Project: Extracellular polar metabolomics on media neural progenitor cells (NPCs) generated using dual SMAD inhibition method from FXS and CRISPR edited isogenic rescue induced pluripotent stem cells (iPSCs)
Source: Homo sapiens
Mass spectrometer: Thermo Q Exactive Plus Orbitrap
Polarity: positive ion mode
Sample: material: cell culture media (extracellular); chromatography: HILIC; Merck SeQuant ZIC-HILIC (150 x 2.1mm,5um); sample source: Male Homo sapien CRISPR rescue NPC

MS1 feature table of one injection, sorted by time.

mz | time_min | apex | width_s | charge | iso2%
196.108 | 7.42 | 5.5e4 | 10 | - | -
206.067 | 7.42 | 5.4e4 | 19 | - | -
103.087 | 7.42 | 5.3e4 | 23 | - | -
220.118 | 7.42 | 4.7e4 | 9 | - | -
124.112 | 7.42 | 4.1e4 | 14 | - | -
213.094 | 7.45 | 1.5e5 | 23 | - | -
141.006 | 7.45 | 1.4e5 | 30 | - | -
297.159 | 7.45 | 1.0e5 | 9 | - | -
184.030 | 7.45 | 9.8e4 | 21 | - | -
241.032 | 7.45 | 7.6e4 | 6 | - | -
262.128 | 7.45 | 4.8e4 | 19 | - | -
150.128 | 7.45 | 4.5e4 | 7 | - | -
115.050 | 7.45 | 4.0e4 | 14 | - | -
212.105 | 7.47 | 2.4e5 | 24 | - | -
91.055 | 7.47 | 2.4e5 | 11 | - | -
284.133 | 7.47 | 6.0e4 | 14 | - | -
165.076 | 7.52 | 9.8e4 | 9 | - | -
154.980 | 7.52 | 7.8e4 | 13 | - | -
160.076 | 7.52 | 5.8e4 | 14 | - | -
287.060 | 7.52 | 5.2e4 | 9 | - | -
501.053 | 7.54 | 3.7e5 | 10 | - | -
448.050 | 7.54 | 3.3e5 | 10 | - | -
215.094 | 7.54 | 1.1e5 | 24 | - | -
183.086 | 7.54 | 8.5e4 | 10 | - | -
707.074 | 7.54 | 7.5e4 | 9 | - | -
147.065 | 7.54 | 7.2e4 | 10 | - | -
289.041 | 7.54 | 6.0e4 | 7 | - | -
177.066 | 7.54 | 5.5e4 | 14 | - | -
711.069 | 7.57 | 5.5e5 | 11 | - | -
340.047 | 7.57 | 5.4e5 | 11 | - | -
444.056 | 7.57 | 4.9e5 | 10 | - | -
446.053 | 7.57 | 4.8e5 | 11 | - | -
499.056 | 7.57 | 4.5e5 | 11 | - | -
497.059 | 7.57 | 3.8e5 | 10 | - | -
179.040 | 7.57 | 3.4e5 | 10 | - | -
336.053 | 7.57 | 3.2e5 | 11 | - | -
709.072 | 7.57 | 3.2e5 | 10 | - | -
717.060 | 7.57 | 3.1e5 | 10 | - | -
285.046 | 7.57 | 3.1e5 | 10 | - | -
177.043 | 7.57 | 3.0e5 | 11 | - | -
